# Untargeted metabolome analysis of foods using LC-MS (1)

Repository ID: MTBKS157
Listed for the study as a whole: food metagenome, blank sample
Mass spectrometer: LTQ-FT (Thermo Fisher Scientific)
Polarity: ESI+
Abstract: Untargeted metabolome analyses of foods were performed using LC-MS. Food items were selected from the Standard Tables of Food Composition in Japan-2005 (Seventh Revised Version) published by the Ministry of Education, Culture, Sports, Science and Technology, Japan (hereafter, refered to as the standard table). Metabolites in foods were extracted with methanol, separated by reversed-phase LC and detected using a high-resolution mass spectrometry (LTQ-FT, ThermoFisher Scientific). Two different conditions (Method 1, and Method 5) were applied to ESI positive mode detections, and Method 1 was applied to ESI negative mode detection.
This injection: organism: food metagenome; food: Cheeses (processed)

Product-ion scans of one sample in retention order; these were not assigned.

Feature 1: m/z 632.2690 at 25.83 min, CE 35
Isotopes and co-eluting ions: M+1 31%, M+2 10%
616.325:64 615.384:100 614.495:30 598.396:13 597.371:15 540.418:7 539.389:11 538.437:4 502.476:3 501.401:8 484.296:24 483.324:31 467.395:6 466.323:22 465.289:23 393.206:5 392.214:9 370.277:8 369.180:23 351.283:6 264.133:11 247.077:5

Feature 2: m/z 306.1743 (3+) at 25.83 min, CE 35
451.026:1 450.386:5 393.414:100 385.255:1 384.557:4 375.809:1 300.326:2 294.272:11 291.650:2 290.940:14 288.494:1 285.027:32 279.244:1 132.037:1

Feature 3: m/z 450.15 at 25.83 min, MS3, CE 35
441.824:100 441.079:83 435.565:11 432.889:14 432.244:40 427.201:26 426.521:28 423.412:16 421.666:18 418.438:27 412.455:23 398.507:11 397.849:12 394.030:16 393.221:16 385.270:33 384.425:50 375.247:15 367.458:13 353.332:11 243.182:16 186.146:15

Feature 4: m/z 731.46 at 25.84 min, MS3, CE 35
714.550:17 713.527:100 696.428:6 695.369:9 678.771:6 618.480:4 614.622:4 602.866:3 600.394:13 582.411:9 565.348:16 564.292:4 547.409:17 519.334:5 512.561:3 474.190:5 471.308:7 436.432:6 404.335:5 357.250:8 343.347:5 209.297:3

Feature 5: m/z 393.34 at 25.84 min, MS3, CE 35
385.452:3 384.508:100 379.319:3 376.415:3 375.675:35 370.544:5 367.356:2 366.700:9 361.802:5 352.959:1 328.823:1 326.913:1 320.136:1 315.241:1 297.263:1 186.097:5 129.058:1

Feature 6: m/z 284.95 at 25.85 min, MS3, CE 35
280.620:3 279.157:75 274.054:1 273.401:100 271.107:4 269.915:12 266.209:43 264.186:28 260.511:4 258.437:3 256.535:17 222.367:2 213.530:3 198.219:2 197.216:7 186.220:2 83.954:1

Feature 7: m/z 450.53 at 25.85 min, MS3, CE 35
443.352:9 441.981:38 441.197:100 436.466:5 433.794:6 432.545:28 427.912:7 427.294:11 418.473:7 413.745:6 412.206:9 406.809:6 398.616:8 394.016:23 384.943:21 366.700:10 358.579:8 357.930:7 297.005:6 280.239:5 213.660:6 186.188:6

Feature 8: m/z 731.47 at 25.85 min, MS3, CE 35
714.581:22 713.558:100 696.371:8 695.721:8 685.795:4 660.571:6 600.386:23 582.362:14 565.355:9 564.413:11 547.206:5 472.317:5 471.365:6 457.100:6 454.207:8 450.429:5 435.968:9 369.181:5 357.289:6 351.265:6 306.169:6 298.383:10

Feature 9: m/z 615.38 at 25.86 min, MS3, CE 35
599.329:17 598.348:100 597.380:66 580.442:10 567.373:17 550.419:31 549.378:17 543.520:11 539.397:32 532.193:12 501.379:31 500.178:33 485.429:15 484.395:64 483.604:10 466.330:22 465.595:11 376.248:15 375.228:57 369.320:29 312.156:10 244.289:12

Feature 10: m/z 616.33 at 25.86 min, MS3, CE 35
599.468:13 598.383:100 597.306:58 568.368:36 567.354:39 550.457:29 549.275:17 544.387:27 540.293:32 539.297:28 501.302:39 500.302:28 485.288:78 484.290:84 483.356:14 482.334:16 467.395:52 466.242:49 376.333:39 375.150:74 369.259:28 244.254:11

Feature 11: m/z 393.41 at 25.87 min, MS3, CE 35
384.976:100 384.252:73 379.948:1 379.221:8 376.345:15 375.655:58 370.708:11 369.760:3 366.811:6 365.630:1 362.634:1 361.834:15 355.341:2 353.097:2 344.451:2 341.525:2 335.297:2 329.042:4 326.265:2 315.219:5 186.123:6 129.174:1

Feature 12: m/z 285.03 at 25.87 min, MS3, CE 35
280.167:7 279.244:100 274.073:3 273.427:92 271.492:7 267.615:17 266.419:19 265.311:3 264.390:6 262.346:3 260.802:10 258.232:4 251.107:1 227.327:2 226.324:4 225.149:3 222.147:2 196.958:3 186.191:4 178.242:3 168.855:3 129.026:5

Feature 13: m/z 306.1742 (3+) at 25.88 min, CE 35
450.406:8 393.336:100 384.496:5 375.761:1 320.273:1 294.253:10 291.511:1 290.853:13 288.416:2 284.933:35 279.216:2 131.960:1

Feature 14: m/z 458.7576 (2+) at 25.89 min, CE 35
786.541:8 785.540:13 768.645:8 732.487:20 731.480:65 656.515:15 602.426:16 542.395:13 451.038:26 450.145:100 443.353:10 441.990:11 441.267:23 436.075:27 406.946:24 402.477:18 393.432:49 384.551:32 375.435:20 361.860:9 243.084:9 186.193:8

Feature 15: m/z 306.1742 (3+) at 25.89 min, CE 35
450.476:7 393.437:100 384.614:6 300.293:2 294.328:12 291.829:1 290.952:14 285.062:36 279.348:2 262.463:1 132.001:1

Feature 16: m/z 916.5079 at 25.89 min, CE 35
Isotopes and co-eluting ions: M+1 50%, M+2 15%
899.547:53 898.563:45 881.656:10 880.555:4 864.524:9 803.606:7 785.476:100 768.465:25 767.486:21 750.536:8 732.447:4 731.441:19 713.508:4 656.406:23 639.492:14 638.524:9 602.459:20 542.417:22 524.393:44 443.363:10 339.257:4 315.235:3

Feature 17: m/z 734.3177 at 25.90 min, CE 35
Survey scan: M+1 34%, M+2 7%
716.421:16 715.292:2 699.479:4 698.468:6 684.416:3 588.218:100 570.293:67 568.271:3 560.375:10 552.371:14 542.348:2 526.208:3 504.357:6 475.241:17 457.194:15 441.138:4 439.275:3 412.144:3 358.193:12 346.215:6 326.238:2 260.213:3

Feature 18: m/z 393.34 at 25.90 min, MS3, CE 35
385.323:4 384.534:100 379.133:5 376.350:3 375.663:32 370.120:3 367.642:2 366.740:8 361.976:6 355.325:1 352.916:2 328.801:1 315.257:2 244.059:1

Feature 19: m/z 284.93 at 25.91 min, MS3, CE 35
279.168:49 274.837:3 273.495:100 272.322:2 271.444:8 269.881:30 267.336:8 266.322:8 264.321:15 260.553:9 258.251:6 256.559:7 255.857:7 254.154:2 225.190:2 213.321:9 201.639:4 196.975:6 186.047:3 141.233:3 129.109:10 86.007:4

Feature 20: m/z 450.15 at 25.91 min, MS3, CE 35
441.933:100 441.216:93 436.334:27 434.925:12 427.303:15 426.654:12 411.304:8 406.820:10 398.887:13 398.162:22 394.010:31 393.407:8 385.042:8 384.089:9 377.020:18 376.251:10 366.700:16 353.448:19 297.998:20 297.159:11 197.246:11 186.211:19

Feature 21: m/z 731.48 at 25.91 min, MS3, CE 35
714.465:8 713.469:100 696.507:12 695.501:9 660.476:3 612.636:3 600.457:24 583.365:6 582.347:28 565.321:9 564.438:8 547.014:4 474.343:4 464.295:3 454.385:3 453.378:3 439.280:3 404.211:3 369.242:3 357.349:6 351.347:3 258.117:4

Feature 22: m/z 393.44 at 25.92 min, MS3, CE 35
385.381:8 384.577:100 379.896:2 379.241:4 376.368:7 375.700:29 370.521:3 367.542:2 366.747:7 364.631:1 362.348:3 361.689:4 353.407:2 335.064:2 328.964:1 315.269:2 186.181:3

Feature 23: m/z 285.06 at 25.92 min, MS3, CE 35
279.314:100 273.971:21 273.353:98 270.971:11 268.737:6 267.521:9 266.344:4 264.375:12 258.189:4 256.663:12 250.006:5 243.332:4 236.539:7 235.596:4 228.251:6 225.107:4 222.245:6 198.383:4 197.106:18 186.124:11 178.187:4 168.834:10

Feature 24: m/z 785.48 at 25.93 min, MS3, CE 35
768.437:61 767.498:100 750.676:26 749.991:35 733.473:6 732.305:7 704.708:7 687.443:8 657.665:10 656.607:8 653.446:7 638.641:12 634.362:7 622.127:11 582.520:11 572.313:12 565.435:7 564.772:8 542.376:6 524.482:14 454.446:7 443.320:11

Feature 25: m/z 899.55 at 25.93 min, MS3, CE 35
881.569:64 863.754:7 800.577:8 786.465:10 768.521:100 750.329:23 732.713:5 722.700:10 714.495:50 696.505:31 672.842:6 639.457:15 610.538:5 585.560:12 568.387:6 542.380:7 524.676:22 482.041:8 472.531:6 443.288:14 408.406:15 315.145:15

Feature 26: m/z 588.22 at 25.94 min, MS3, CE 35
570.255:100 560.307:4 552.336:28 542.179:4 534.236:7 526.387:2 473.236:2 459.206:3 457.199:7 441.338:6 439.205:5 437.284:5 429.096:2 412.970:2 358.199:32 356.273:2 346.253:23 344.220:6 328.110:2 326.243:7 298.064:3 231.148:2

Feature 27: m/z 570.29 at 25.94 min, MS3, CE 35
552.373:100 551.695:10 542.429:20 535.012:4 534.342:28 525.481:11 524.269:19 506.732:5 469.229:3 457.024:51 441.194:9 439.164:6 423.240:17 358.299:14 346.163:10 337.916:3 328.328:4 326.184:14 321.992:3 308.125:5 245.075:9 215.202:8

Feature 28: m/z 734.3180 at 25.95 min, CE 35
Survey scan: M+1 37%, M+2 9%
717.463:3 716.296:14 715.495:2 699.392:4 698.317:4 588.225:100 586.310:3 570.205:69 560.270:14 552.317:15 542.192:4 534.393:3 525.273:3 504.283:6 475.211:15 457.185:17 441.196:3 439.225:2 412.159:3 358.204:10 346.298:8 260.171:3

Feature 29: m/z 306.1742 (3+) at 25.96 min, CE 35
450.985:2 450.332:5 394.349:2 393.443:100 384.551:5 300.255:1 294.310:13 290.996:18 288.576:2 285.045:34 279.306:2 132.136:1

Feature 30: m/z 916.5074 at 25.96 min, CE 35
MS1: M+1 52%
899.548:42 898.606:44 881.651:11 880.516:5 870.645:3 864.536:7 803.482:6 785.497:100 768.598:15 767.557:16 750.561:8 731.487:17 713.459:4 656.448:17 639.346:6 638.521:4 602.461:14 542.384:20 524.483:34 507.369:3 443.296:12 315.371:3

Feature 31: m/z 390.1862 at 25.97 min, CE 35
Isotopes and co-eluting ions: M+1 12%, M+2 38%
381.096:3 372.139:100 354.144:13 243.023:9 225.006:4 148.048:16 129.918:2

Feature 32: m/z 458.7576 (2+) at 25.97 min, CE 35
786.519:12 733.372:13 732.461:53 731.467:59 656.487:14 603.561:13 602.461:16 542.409:14 451.580:19 450.846:54 450.200:100 441.957:12 441.261:20 436.203:31 407.082:25 403.004:14 402.270:12 393.553:55 385.479:13 384.694:30 376.038:23 186.094:14

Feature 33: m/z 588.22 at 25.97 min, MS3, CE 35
571.206:2 570.258:100 560.323:3 552.382:29 542.334:5 534.271:6 524.284:2 475.197:2 459.314:3 457.111:9 455.122:5 441.052:4 437.336:11 413.345:2 373.917:3 358.268:21 346.174:18 344.307:5 328.221:2 326.157:7 298.139:5 243.235:3

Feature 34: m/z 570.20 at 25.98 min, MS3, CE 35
553.094:2 552.254:100 542.251:10 534.432:20 525.320:9 524.435:4 514.307:3 485.477:3 457.236:31 451.172:3 441.155:12 439.052:14 437.150:9 423.297:11 358.032:12 346.210:12 328.228:7 326.104:4 310.203:3 298.174:4 280.306:2 214.879:3

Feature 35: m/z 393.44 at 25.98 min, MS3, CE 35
385.353:7 384.573:100 379.143:4 376.318:8 375.702:30 371.383:1 370.547:6 367.036:9 362.413:2 361.673:4 352.924:2 343.581:1 329.277:1 320.272:1 297.368:1 186.109:2

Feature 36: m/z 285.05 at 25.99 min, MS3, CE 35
283.270:3 280.309:2 279.196:100 273.423:73 271.525:11 269.864:6 266.214:8 264.300:2 262.815:7 262.144:11 261.173:2 260.503:9 257.398:5 256.467:19 226.035:7 214.034:4 197.216:11 186.186:1 168.223:1 128.979:7 125.805:2

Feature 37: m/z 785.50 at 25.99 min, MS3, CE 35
768.480:49 767.487:100 757.651:11 751.545:7 750.468:20 749.447:5 740.649:5 686.486:6 681.521:6 657.576:9 656.541:9 653.487:7 640.360:5 638.442:8 600.334:6 572.371:7 554.519:5 546.414:5 542.419:10 524.611:8 524.002:5 443.430:7

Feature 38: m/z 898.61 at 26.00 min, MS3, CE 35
881.547:100 880.623:77 869.685:28 863.624:79 786.737:37 767.593:86 735.936:65 707.589:25 696.250:22 671.477:66 670.665:31 656.512:34 649.535:22 637.610:84 606.207:31 602.609:48 577.790:38 542.206:38 524.694:45 476.326:22 370.637:72 266.522:21

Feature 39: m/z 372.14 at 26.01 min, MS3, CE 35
354.152:85 326.081:4 225.071:56 196.981:4 148.006:100 129.973:4

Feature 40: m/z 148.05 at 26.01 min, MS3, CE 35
129.992:100 102.037:19

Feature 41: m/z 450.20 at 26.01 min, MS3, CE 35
443.606:6 442.190:60 441.145:100 435.944:30 432.557:24 427.817:8 427.163:15 423.345:6 422.037:7 418.579:11 412.392:5 406.713:8 394.344:8 393.554:15 385.313:15 384.682:18 376.077:13 375.355:14 370.928:8 353.133:8 328.877:12 323.156:6

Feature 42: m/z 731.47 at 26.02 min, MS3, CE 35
714.393:8 713.494:100 696.367:5 678.733:10 668.312:4 660.247:6 600.385:14 583.615:7 582.461:29 565.261:10 564.455:9 547.403:8 546.317:10 540.545:6 537.193:11 483.522:3 439.425:4 357.488:12 351.436:5 342.119:3 286.998:5 280.276:4

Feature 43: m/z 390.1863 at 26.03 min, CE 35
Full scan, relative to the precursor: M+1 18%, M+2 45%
372.118:100 354.202:12 243.119:11 225.116:7 148.041:15

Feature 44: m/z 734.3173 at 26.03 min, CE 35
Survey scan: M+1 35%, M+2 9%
717.377:3 716.385:12 715.719:5 699.402:5 698.298:3 680.342:2 588.280:100 570.199:65 560.377:12 552.244:13 542.131:4 534.292:4 504.417:5 475.164:13 469.142:2 457.187:14 441.189:4 439.088:3 412.178:2 358.157:12 346.159:6 245.089:2

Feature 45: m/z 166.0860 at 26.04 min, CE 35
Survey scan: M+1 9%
148.928:9 147.768:1 119.936:100

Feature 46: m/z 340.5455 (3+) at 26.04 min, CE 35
664.464:3 536.481:3 459.579:11 454.064:100 445.524:21 438.071:3 437.041:74 429.019:4 428.101:29 423.264:4 419.357:4 397.470:5 396.863:20 388.416:3 371.502:10 334.925:8 332.892:3 329.129:12 325.569:5 268.607:6 242.976:3 120.024:5

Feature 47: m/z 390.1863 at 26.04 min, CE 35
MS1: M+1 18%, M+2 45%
374.204:14 373.223:7 356.285:1 245.166:1 227.140:100 209.176:3 166.112:64 147.826:2 119.995:5

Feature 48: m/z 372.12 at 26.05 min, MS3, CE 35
354.099:100 348.325:2 326.034:12 225.082:62 196.919:4 148.019:88 129.986:10

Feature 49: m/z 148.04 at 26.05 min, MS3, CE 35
130.812:1 129.904:100 101.993:13

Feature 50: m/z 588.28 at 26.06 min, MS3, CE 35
570.286:100 560.235:9 552.353:25 542.262:9 534.232:4 526.246:2 524.265:3 474.939:2 457.097:8 455.245:4 441.109:5 439.074:2 437.335:6 374.199:2 358.239:19 346.250:19 345.645:3 328.198:8 326.201:6 297.984:4 245.104:2 231.091:3

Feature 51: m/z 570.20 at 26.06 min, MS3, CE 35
561.633:3 552.342:100 542.358:11 534.209:26 525.268:7 524.381:6 508.486:3 485.346:5 483.214:2 457.173:29 441.363:5 439.184:9 437.349:6 423.121:7 358.113:19 356.219:5 346.100:5 328.077:8 326.247:5 308.200:4 244.959:4 242.950:2

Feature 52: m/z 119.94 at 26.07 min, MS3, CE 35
103.021:100 92.818:39

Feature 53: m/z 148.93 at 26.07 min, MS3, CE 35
130.835:100

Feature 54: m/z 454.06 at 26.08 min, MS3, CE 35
446.001:20 445.271:89 437.179:11 436.219:12 427.929:3 422.375:3 421.514:2 405.574:3 401.622:3 397.205:3 380.354:12 371.396:100 363.772:2 362.758:26 354.399:2 353.742:3 345.622:3 294.203:4 243.059:3 240.218:2 226.112:8 209.424:2

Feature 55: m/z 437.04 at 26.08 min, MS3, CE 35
429.028:7 428.126:100 423.339:1 419.521:5 410.522:2 389.392:1 382.276:1 380.570:8 373.333:2 372.669:3 371.542:3 320.356:1 276.151:1 228.135:1 147.101:2 128.784:2

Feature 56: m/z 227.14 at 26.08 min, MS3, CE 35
209.131:100 180.985:14 115.955:23 83.950:1

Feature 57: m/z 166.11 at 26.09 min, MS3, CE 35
148.983:11 147.891:2 120.034:100

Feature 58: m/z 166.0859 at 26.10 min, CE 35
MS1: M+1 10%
148.943:10 147.805:1 119.960:100

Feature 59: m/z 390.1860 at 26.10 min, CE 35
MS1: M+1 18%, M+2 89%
381.118:1 372.118:100 354.169:12 243.037:11 225.034:7 215.095:2 147.989:14 129.884:1

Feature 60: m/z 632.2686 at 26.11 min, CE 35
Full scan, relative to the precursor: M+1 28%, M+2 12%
615.313:100 614.324:21 597.357:16 596.615:2 587.389:2 567.272:3 557.526:2 549.495:4 539.358:10 538.439:4 501.320:7 484.356:2 483.286:32 466.283:13 465.236:25 448.489:2 392.266:8 375.213:3 369.229:19 351.255:3 263.948:8 247.042:3

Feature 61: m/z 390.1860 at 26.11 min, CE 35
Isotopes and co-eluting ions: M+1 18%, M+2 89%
374.225:6 373.160:11 372.350:1 244.062:2 227.091:100 209.130:2 166.031:48 149.011:1 147.878:1 119.971:7

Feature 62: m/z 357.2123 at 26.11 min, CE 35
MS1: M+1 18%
340.290:8 339.186:3 244.128:100 211.016:41 182.989:12 147.062:21 130.025:9

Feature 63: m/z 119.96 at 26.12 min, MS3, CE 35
103.012:58 93.058:100
